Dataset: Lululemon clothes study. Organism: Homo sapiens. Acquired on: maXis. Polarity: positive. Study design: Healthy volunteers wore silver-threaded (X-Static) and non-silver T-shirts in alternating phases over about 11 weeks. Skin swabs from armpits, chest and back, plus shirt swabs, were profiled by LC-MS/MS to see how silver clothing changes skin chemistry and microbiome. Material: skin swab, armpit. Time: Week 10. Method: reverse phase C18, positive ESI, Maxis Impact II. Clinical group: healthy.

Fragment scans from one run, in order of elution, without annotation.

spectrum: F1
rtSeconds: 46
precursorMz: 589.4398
mz: [115.112, 117.092, 175.134, 173.155, 291.217, 233.176, 115.075, 174.158, 118.095, 234.181, 101.096, 176.137, 289.236, 349.262, 289.159, 407.306, 116.115, 97.104]
intensity: [1.00, 0.82, 0.74, 0.54, 0.42, 0.41, 0.16, 0.15, 0.14, 0.10, 0.10, 0.10, 0.09, 0.09, 0.08, 0.07, 0.07, 0.07]

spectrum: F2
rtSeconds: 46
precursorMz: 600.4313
mz: [173.154, 115.112, 175.133, 117.091, 233.175, 349.258, 291.219, 231.194, 101.096, 135.102, 118.096, 174.156, 407.297, 115.074, 289.238, 234.180, 97.063, 176.138]
intensity: [1.00, 0.84, 0.52, 0.49, 0.32, 0.21, 0.21, 0.20, 0.19, 0.16, 0.16, 0.13, 0.13, 0.11, 0.11, 0.09, 0.09, 0.08]

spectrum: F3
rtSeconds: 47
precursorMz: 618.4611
mz: [117.092, 175.133, 115.112, 173.153, 233.174, 233.210, 291.211, 616.884, 349.256, 465.324, 124.907, 568.665, 524.409, 616.266, 223.106, 291.246, 292.214, 309.228]
intensity: [1.00, 0.74, 0.57, 0.51, 0.48, 0.23, 0.23, 0.22, 0.21, 0.21, 0.20, 0.20, 0.18, 0.18, 0.17, 0.16, 0.16, 0.16]

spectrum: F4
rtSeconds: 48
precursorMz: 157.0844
mz: [157.084, 115.079, 81.088, 112.089, 113.065, 139.965, 110.059, 113.099, 141.058, 141.084]
intensity: [1.00, 0.12, 0.11, 0.10, 0.09, 0.08, 0.07, 0.07, 0.07, 0.05]

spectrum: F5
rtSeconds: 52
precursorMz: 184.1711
mz: [184.170, 102.090, 123.079, 159.966, 167.063, 149.092, 108.957, 109.063, 137.059, 166.094, 141.960, 140.982, 156.066, 177.955, 116.000, 145.088, 163.018, 103.095]
intensity: [1.00, 0.58, 0.58, 0.51, 0.45, 0.40, 0.39, 0.38, 0.36, 0.36, 0.35, 0.32, 0.28, 0.28, 0.27, 0.27, 0.25, 0.23]

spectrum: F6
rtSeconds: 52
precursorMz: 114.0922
mz: [114.092, 97.167]
intensity: [1.00, 0.05]

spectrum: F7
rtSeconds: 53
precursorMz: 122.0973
mz: [105.070, 122.098, 105.089, 106.072]
intensity: [1.00, 0.81, 0.31, 0.16]

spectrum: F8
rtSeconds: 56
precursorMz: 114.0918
mz: [114.093, 113.064]
intensity: [1.00, 0.31]

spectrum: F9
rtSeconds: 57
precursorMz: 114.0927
mz: [114.091, 114.068, 113.099, 114.122, 113.059]
intensity: [1.00, 0.16, 0.15, 0.15, 0.12]

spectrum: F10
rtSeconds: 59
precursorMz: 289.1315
mz: [157.085, 289.128, 149.061, 262.896, 272.153, 159.085, 176.122, 206.056, 228.129, 271.112, 208.139, 230.078, 231.086, 236.068, 260.194, 287.107, 105.070, 265.064]
intensity: [1.00, 0.64, 0.33, 0.30, 0.30, 0.29, 0.28, 0.28, 0.25, 0.25, 0.25, 0.25, 0.22, 0.22, 0.20, 0.20, 0.19, 0.18]

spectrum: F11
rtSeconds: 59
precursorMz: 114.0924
mz: [114.091, 85.067]
intensity: [1.00, 0.18]

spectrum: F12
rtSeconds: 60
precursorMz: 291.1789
mz: [157.084, 158.067, 112.095, 275.015, 159.080, 231.080, 132.101, 230.085, 258.110, 273.985, 233.085, 220.106, 195.083, 270.293, 250.211]
intensity: [1.00, 0.19, 0.18, 0.18, 0.17, 0.17, 0.15, 0.12, 0.12, 0.12, 0.12, 0.11, 0.09, 0.08, 0.08]

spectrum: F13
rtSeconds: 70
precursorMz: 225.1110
mz: [225.110, 178.091, 207.139, 206.102, 80.952, 149.088, 206.076, 207.061, 93.071, 127.075, 161.129, 209.152, 191.060, 144.085, 162.023, 208.096, 120.856]
intensity: [1.00, 0.34, 0.28, 0.25, 0.24, 0.24, 0.24, 0.22, 0.21, 0.21, 0.19, 0.19, 0.18, 0.18, 0.17, 0.12, 0.08]

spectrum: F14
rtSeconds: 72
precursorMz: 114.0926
mz: [114.092, 97.067]
intensity: [1.00, 0.14]

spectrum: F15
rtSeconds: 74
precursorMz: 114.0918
mz: [114.092, 91.061]
intensity: [1.00, 0.03]

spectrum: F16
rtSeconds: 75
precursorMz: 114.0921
mz: [114.091, 97.066]
intensity: [1.00, 0.16]

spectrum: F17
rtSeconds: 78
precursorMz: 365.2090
mz: [188.073, 205.097, 183.095, 205.070, 189.075, 114.090, 125.047, 159.081, 115.075, 205.158, 118.064, 253.152, 304.098, 187.023, 146.058, 207.060, 349.142, 253.057]
intensity: [1.00, 0.91, 0.43, 0.41, 0.38, 0.29, 0.27, 0.27, 0.26, 0.23, 0.21, 0.21, 0.21, 0.20, 0.20, 0.19, 0.18, 0.17]

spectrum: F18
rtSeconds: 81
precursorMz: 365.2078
mz: [205.097, 188.072, 206.099, 189.077, 328.265, 251.087, 167.074, 219.062, 255.124, 223.041, 144.085, 150.072, 147.067, 169.061, 170.059, 167.109, 174.082, 118.070]
intensity: [1.00, 0.63, 0.35, 0.24, 0.20, 0.17, 0.17, 0.16, 0.16, 0.15, 0.15, 0.15, 0.14, 0.14, 0.14, 0.13, 0.13, 0.12]

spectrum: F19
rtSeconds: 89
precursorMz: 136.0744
mz: [136.073, 119.094]
intensity: [1.00, 0.14]

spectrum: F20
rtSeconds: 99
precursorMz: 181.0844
mz: [181.081, 165.094, 141.963, 97.067, 99.047, 157.970, 147.081, 131.970, 159.981, 113.101, 125.056, 163.076, 129.981]
intensity: [1.00, 0.39, 0.18, 0.16, 0.15, 0.14, 0.13, 0.12, 0.12, 0.11, 0.11, 0.10, 0.06]

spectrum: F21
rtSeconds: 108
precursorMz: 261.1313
mz: [261.133, 254.114, 101.063, 217.135, 225.110, 163.115, 167.107, 211.020, 227.173, 189.124, 169.074, 243.183, 207.138, 245.066, 227.116]
intensity: [1.00, 0.19, 0.16, 0.16, 0.16, 0.13, 0.13, 0.12, 0.11, 0.11, 0.10, 0.08, 0.08, 0.07, 0.07]

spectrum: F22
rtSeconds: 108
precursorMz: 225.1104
mz: [225.109, 207.100, 113.059, 166.122, 209.146, 165.061, 209.154, 209.083, 189.108, 207.141, 191.109, 210.080, 188.055]
intensity: [1.00, 0.23, 0.22, 0.22, 0.22, 0.21, 0.21, 0.20, 0.17, 0.15, 0.15, 0.15, 0.12]

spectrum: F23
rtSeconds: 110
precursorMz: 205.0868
mz: [205.084, 137.066, 137.101, 145.059, 186.958, 188.083, 149.005, 171.105, 123.082, 133.071, 186.115, 173.048]
intensity: [1.00, 0.25, 0.20, 0.20, 0.20, 0.19, 0.17, 0.15, 0.14, 0.14, 0.12, 0.07]

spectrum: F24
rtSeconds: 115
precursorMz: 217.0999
mz: [144.080, 183.101, 165.098, 109.096, 141.096, 145.083, 190.144, 99.048, 132.083, 144.099, 171.093, 139.078, 156.083, 157.085, 183.139, 184.099]
intensity: [1.00, 0.62, 0.38, 0.28, 0.28, 0.26, 0.24, 0.23, 0.21, 0.19, 0.18, 0.17, 0.17, 0.15, 0.14, 0.10]

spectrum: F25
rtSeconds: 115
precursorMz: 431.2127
mz: [257.149, 275.160, 258.150, 415.120, 111.080, 297.139, 245.046, 269.121, 329.115, 251.068, 129.068, 219.065, 221.088, 181.051, 251.104, 147.073, 183.044, 128.112]
intensity: [1.00, 0.34, 0.23, 0.21, 0.19, 0.16, 0.15, 0.15, 0.14, 0.14, 0.14, 0.13, 0.13, 0.12, 0.12, 0.12, 0.12, 0.11]

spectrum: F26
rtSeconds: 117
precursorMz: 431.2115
mz: [257.150, 275.161, 201.055, 329.116, 258.149, 183.046, 269.121, 129.068, 219.063, 147.076, 268.091, 221.044, 311.132, 276.161, 101.069, 130.052, 286.098, 289.118]
intensity: [1.00, 0.63, 0.51, 0.39, 0.28, 0.28, 0.26, 0.25, 0.23, 0.20, 0.18, 0.15, 0.15, 0.14, 0.14, 0.14, 0.14, 0.13]

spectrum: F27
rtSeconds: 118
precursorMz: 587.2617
mz: [313.114, 297.140, 201.058, 432.975, 312.193, 298.126, 183.017, 315.203, 316.193, 317.175, 297.072, 185.043, 469.181, 571.356, 587.271, 276.106, 313.212, 373.114]
intensity: [1.00, 0.38, 0.37, 0.32, 0.29, 0.27, 0.26, 0.26, 0.26, 0.26, 0.25, 0.24, 0.24, 0.24, 0.24, 0.22, 0.22, 0.21]

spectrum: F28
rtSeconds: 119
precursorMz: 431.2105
mz: [257.150, 275.161, 111.084, 183.043, 130.050, 268.099, 276.116, 258.153, 147.077, 227.037, 269.080, 285.136, 331.082, 285.089, 297.157, 263.051, 310.109, 203.037]
intensity: [1.00, 0.41, 0.34, 0.32, 0.23, 0.22, 0.21, 0.20, 0.19, 0.17, 0.15, 0.13, 0.13, 0.12, 0.12, 0.11, 0.11, 0.11]

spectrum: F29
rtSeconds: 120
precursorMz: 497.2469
mz: [297.143, 298.144, 299.154, 279.142, 291.096, 169.062, 231.195, 441.010, 224.089, 257.132, 296.904, 314.189, 247.096, 337.107, 211.062, 280.123, 167.081, 216.124]
intensity: [1.00, 0.32, 0.16, 0.12, 0.11, 0.10, 0.09, 0.08, 0.08, 0.07, 0.07, 0.07, 0.06, 0.06, 0.06, 0.06, 0.06, 0.06]

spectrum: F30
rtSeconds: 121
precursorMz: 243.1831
mz: [243.184, 102.093, 86.097, 123.116, 207.141, 103.093, 102.110, 104.094, 124.007, 173.025, 163.077, 109.101, 225.152, 230.170, 124.123, 185.171, 155.107, 225.128]
intensity: [1.00, 0.94, 0.27, 0.25, 0.17, 0.15, 0.14, 0.14, 0.14, 0.11, 0.10, 0.10, 0.10, 0.10, 0.09, 0.09, 0.08, 0.08]

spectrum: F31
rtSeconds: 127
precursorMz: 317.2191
mz: [317.218, 235.206, 265.105, 126.105, 200.128, 225.094, 138.067, 217.126, 254.176, 149.062, 172.107, 173.135, 188.117, 105.033, 155.084, 257.189, 176.093, 233.079]
intensity: [1.00, 0.19, 0.17, 0.15, 0.15, 0.14, 0.14, 0.13, 0.13, 0.13, 0.13, 0.13, 0.13, 0.12, 0.12, 0.12, 0.11, 0.11]

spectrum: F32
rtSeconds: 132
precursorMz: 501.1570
mz: [501.159, 241.139, 283.155, 437.320, 495.211, 498.883, 186.085, 285.168, 360.127, 499.350, 156.076, 301.088, 375.904, 498.141, 203.085, 499.132, 269.093, 432.150]
intensity: [1.00, 0.11, 0.11, 0.10, 0.09, 0.09, 0.08, 0.07, 0.07, 0.07, 0.07, 0.07, 0.07, 0.07, 0.07, 0.06, 0.06, 0.06]

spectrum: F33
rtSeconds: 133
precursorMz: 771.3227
mz: [293.153, 179.049, 501.158, 130.049, 442.101, 227.137, 498.655, 535.180, 600.479, 769.545, 386.267, 424.098, 454.145, 658.656, 169.048, 237.045, 289.209, 491.129]
intensity: [1.00, 0.42, 0.20, 0.17, 0.15, 0.15, 0.14, 0.14, 0.14, 0.14, 0.13, 0.13, 0.13, 0.13, 0.12, 0.12, 0.12, 0.12]

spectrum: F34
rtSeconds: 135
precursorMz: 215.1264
mz: [215.125, 199.097, 168.073, 161.136, 97.069, 196.108, 155.105, 199.060, 172.956, 135.079, 197.107, 198.149, 181.078, 164.077, 209.050, 199.001, 195.102]
intensity: [1.00, 0.38, 0.28, 0.15, 0.14, 0.14, 0.13, 0.13, 0.13, 0.12, 0.12, 0.11, 0.10, 0.09, 0.09, 0.08, 0.06]

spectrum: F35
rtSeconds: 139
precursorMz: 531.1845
mz: [529.188, 531.180, 451.670, 481.219, 203.798, 461.235, 361.117, 182.078, 319.086, 175.135, 317.079, 283.079, 431.137, 175.056, 433.112, 512.276, 157.053, 229.077]
intensity: [1.00, 0.61, 0.36, 0.34, 0.33, 0.29, 0.27, 0.25, 0.25, 0.24, 0.24, 0.24, 0.24, 0.23, 0.23, 0.23, 0.22, 0.22]

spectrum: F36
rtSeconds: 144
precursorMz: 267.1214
mz: [267.124, 249.114, 203.108, 219.106, 183.082, 235.087, 235.127, 101.095, 223.113, 202.167, 209.116, 129.075, 203.071, 232.141, 95.039, 251.164, 137.094, 125.074]
intensity: [1.00, 0.36, 0.23, 0.23, 0.20, 0.19, 0.18, 0.18, 0.18, 0.17, 0.17, 0.16, 0.16, 0.16, 0.15, 0.15, 0.14, 0.12]

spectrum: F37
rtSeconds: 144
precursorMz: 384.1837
mz: [384.185, 207.137, 254.154, 122.079, 321.103, 209.089, 316.254, 95.047, 95.088, 340.938, 123.080, 269.191, 143.853, 306.130, 113.059, 313.667, 320.158, 163.113]
intensity: [1.00, 0.45, 0.35, 0.31, 0.22, 0.22, 0.21, 0.21, 0.21, 0.21, 0.20, 0.20, 0.19, 0.19, 0.19, 0.19, 0.19, 0.18]

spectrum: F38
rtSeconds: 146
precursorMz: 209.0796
mz: [209.077, 169.123, 190.125, 164.042, 98.988, 183.112, 149.092, 99.045, 137.063, 137.084, 95.086, 127.075, 114.063, 191.153, 194.074]
intensity: [1.00, 0.12, 0.11, 0.10, 0.09, 0.09, 0.09, 0.09, 0.08, 0.08, 0.07, 0.07, 0.07, 0.06, 0.02]

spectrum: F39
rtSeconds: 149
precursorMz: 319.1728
mz: [319.174, 159.098, 107.053, 298.078, 265.144, 207.089, 127.082, 209.079, 235.090, 173.090, 176.106, 203.036, 124.036, 105.033, 300.190, 236.105, 302.090, 123.084]
intensity: [1.00, 0.08, 0.06, 0.05, 0.05, 0.05, 0.05, 0.04, 0.04, 0.04, 0.04, 0.04, 0.04, 0.04, 0.04, 0.04, 0.03, 0.03]

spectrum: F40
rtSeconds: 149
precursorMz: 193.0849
mz: [193.085, 175.076]
intensity: [1.00, 0.17]

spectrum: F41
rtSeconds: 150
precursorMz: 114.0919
mz: [114.092, 114.167, 113.071]
intensity: [1.00, 0.14, 0.12]

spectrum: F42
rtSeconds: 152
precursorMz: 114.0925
mz: [114.092, 96.079]
intensity: [1.00, 0.08]

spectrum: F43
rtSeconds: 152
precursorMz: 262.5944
mz: [251.087, 227.077, 110.978, 123.080, 158.979, 171.019, 245.157, 147.001, 91.058, 135.076, 193.137, 178.053, 260.091, 207.102, 158.990, 158.994, 144.065, 145.100]
intensity: [1.00, 0.84, 0.64, 0.61, 0.61, 0.48, 0.45, 0.43, 0.41, 0.41, 0.41, 0.40, 0.40, 0.39, 0.38, 0.38, 0.36, 0.36]

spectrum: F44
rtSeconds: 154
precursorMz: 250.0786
mz: [250.077, 201.010, 219.013, 194.044, 194.072, 107.030, 127.044, 182.988, 247.134, 184.056, 171.966, 217.147, 98.966, 233.128, 237.036, 117.116, 193.085, 163.110]
intensity: [1.00, 0.44, 0.34, 0.32, 0.26, 0.26, 0.26, 0.26, 0.26, 0.23, 0.22, 0.21, 0.21, 0.20, 0.20, 0.19, 0.19, 0.18]

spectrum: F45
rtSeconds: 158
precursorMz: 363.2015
mz: [363.198, 189.091, 347.197, 163.077, 329.186, 234.125, 175.116, 143.109, 346.176, 325.105, 170.085, 109.067, 167.073, 293.182, 155.067, 95.061, 319.182, 114.091]
intensity: [1.00, 0.18, 0.13, 0.10, 0.08, 0.08, 0.08, 0.08, 0.07, 0.07, 0.07, 0.06, 0.06, 0.06, 0.06, 0.06, 0.06, 0.06]

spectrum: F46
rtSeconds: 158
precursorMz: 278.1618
mz: [120.082, 220.127, 214.123, 115.037, 113.059, 107.092, 171.149, 237.042, 249.066, 215.095, 200.082, 269.135, 278.160, 136.063, 209.094, 253.850, 127.075, 195.100]
intensity: [1.00, 0.26, 0.26, 0.24, 0.23, 0.22, 0.22, 0.22, 0.22, 0.22, 0.21, 0.21, 0.21, 0.20, 0.20, 0.20, 0.19, 0.19]

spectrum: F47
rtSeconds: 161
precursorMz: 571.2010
mz: [181.050, 182.052, 343.104, 199.059, 167.071, 339.177, 319.115, 239.091, 325.092, 331.125, 259.096, 301.098, 194.085, 535.175, 99.045, 155.073, 323.142, 193.086]
intensity: [1.00, 0.20, 0.14, 0.14, 0.13, 0.12, 0.10, 0.09, 0.09, 0.08, 0.08, 0.07, 0.07, 0.07, 0.07, 0.07, 0.06, 0.06]

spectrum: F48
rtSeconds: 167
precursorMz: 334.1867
mz: [334.185, 240.069, 297.171, 169.131, 289.175, 106.041, 116.073, 270.096, 319.154, 84.083, 113.060, 99.045, 239.128, 265.141, 331.198, 139.050, 166.088, 273.037]
intensity: [1.00, 0.15, 0.15, 0.15, 0.14, 0.13, 0.13, 0.13, 0.13, 0.12, 0.12, 0.12, 0.12, 0.12, 0.12, 0.11, 0.11, 0.11]

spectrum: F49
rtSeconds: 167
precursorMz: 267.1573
mz: [267.155, 249.110, 129.072, 171.081, 241.109, 166.088, 265.141, 197.135, 209.117, 193.041, 119.085, 184.040, 141.043, 250.116, 251.132, 215.103, 123.135, 205.122]
intensity: [1.00, 0.64, 0.35, 0.32, 0.30, 0.28, 0.28, 0.27, 0.27, 0.25, 0.25, 0.25, 0.24, 0.24, 0.24, 0.23, 0.22, 0.22]

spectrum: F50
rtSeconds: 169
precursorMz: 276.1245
mz: [111.081, 269.117, 112.086, 142.013, 151.049, 186.090, 256.098, 115.999, 211.062, 248.148, 225.148, 134.014, 163.137, 170.041, 252.095, 136.111, 153.070, 246.111]
intensity: [1.00, 0.56, 0.36, 0.26, 0.23, 0.20, 0.19, 0.17, 0.17, 0.16, 0.15, 0.15, 0.15, 0.15, 0.15, 0.14, 0.14, 0.14]

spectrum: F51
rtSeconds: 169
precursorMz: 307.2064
mz: [210.155, 307.207, 111.081, 189.090, 112.087, 206.121, 291.194, 222.075, 232.143, 123.117, 181.053, 202.109, 220.112, 292.136, 263.160, 291.133, 181.023, 121.062]
intensity: [1.00, 0.94, 0.91, 0.89, 0.77, 0.77, 0.77, 0.74, 0.74, 0.71, 0.71, 0.71, 0.71, 0.69, 0.66, 0.63, 0.60, 0.57]

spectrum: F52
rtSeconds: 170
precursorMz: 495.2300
mz: [279.134, 297.153, 241.108, 237.093, 298.159, 129.070, 269.096, 360.169, 258.085, 377.164, 219.079, 212.071, 269.149, 320.130, 261.110, 169.095, 240.094, 371.105]
intensity: [1.00, 0.86, 0.58, 0.33, 0.29, 0.28, 0.25, 0.25, 0.23, 0.23, 0.22, 0.22, 0.21, 0.21, 0.20, 0.19, 0.19, 0.19]

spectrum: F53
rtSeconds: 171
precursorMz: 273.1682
mz: [273.168, 141.055, 254.091, 120.059, 101.057, 132.958, 255.216, 109.105, 209.155, 255.172, 138.093, 184.072, 191.142, 153.127, 170.155, 169.084, 168.109, 213.113]
intensity: [1.00, 0.09, 0.09, 0.08, 0.08, 0.08, 0.08, 0.07, 0.06, 0.06, 0.06, 0.06, 0.06, 0.05, 0.05, 0.05, 0.05, 0.05]

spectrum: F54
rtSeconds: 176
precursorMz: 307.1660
mz: [162.022, 290.142, 291.145, 171.089, 116.017, 240.081, 121.071, 206.044, 115.989, 144.014, 223.118, 187.112, 231.131, 237.131, 280.074, 295.053, 95.055, 146.008]
intensity: [1.00, 0.80, 0.17, 0.16, 0.15, 0.15, 0.13, 0.11, 0.11, 0.11, 0.11, 0.10, 0.10, 0.10, 0.10, 0.10, 0.10, 0.10]

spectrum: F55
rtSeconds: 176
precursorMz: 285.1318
mz: [285.129, 99.044, 137.096, 95.049, 188.060, 241.016, 100.038, 266.149, 137.058, 167.037, 197.076, 212.099, 127.075, 269.105, 140.108, 178.083, 249.128, 249.156]
intensity: [1.00, 0.34, 0.26, 0.21, 0.20, 0.20, 0.19, 0.19, 0.18, 0.18, 0.18, 0.18, 0.18, 0.18, 0.17, 0.17, 0.17, 0.16]

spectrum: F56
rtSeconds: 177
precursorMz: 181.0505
mz: [181.049, 99.035, 137.098, 163.130, 165.110, 107.086, 117.960, 121.104, 157.970]
intensity: [1.00, 0.30, 0.25, 0.20, 0.19, 0.18, 0.18, 0.16, 0.15]

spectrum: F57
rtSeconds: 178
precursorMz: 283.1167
mz: [283.117, 235.068, 265.137, 184.056, 229.080, 223.085, 121.027, 137.056, 203.105, 245.096, 135.074, 237.220, 281.185, 207.097, 99.047, 265.112, 281.138, 109.065]
intensity: [1.00, 0.14, 0.11, 0.10, 0.09, 0.08, 0.08, 0.08, 0.08, 0.08, 0.07, 0.07, 0.07, 0.07, 0.07, 0.07, 0.07, 0.06]

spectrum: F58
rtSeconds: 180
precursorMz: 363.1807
mz: [137.061, 163.072, 327.158, 295.136, 133.064, 181.050, 328.165, 103.050, 165.090, 296.138, 145.066, 354.090, 120.080, 156.043, 227.128, 247.133, 105.072, 101.055]
intensity: [1.00, 0.50, 0.47, 0.33, 0.28, 0.25, 0.25, 0.18, 0.17, 0.17, 0.15, 0.12, 0.12, 0.12, 0.12, 0.12, 0.11, 0.11]

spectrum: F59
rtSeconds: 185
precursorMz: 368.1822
mz: [236.140, 218.129, 237.148, 349.194, 197.088, 336.949, 152.120, 309.161, 164.167, 321.260, 351.188, 125.098, 227.125, 316.154, 351.229, 99.083, 238.156, 95.086]
intensity: [1.00, 0.29, 0.20, 0.19, 0.18, 0.17, 0.15, 0.15, 0.14, 0.14, 0.14, 0.13, 0.13, 0.13, 0.13, 0.12, 0.12, 0.12]

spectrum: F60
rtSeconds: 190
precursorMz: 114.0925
mz: [114.091, 114.137, 113.926, 114.029]
intensity: [1.00, 0.10, 0.06, 0.05]
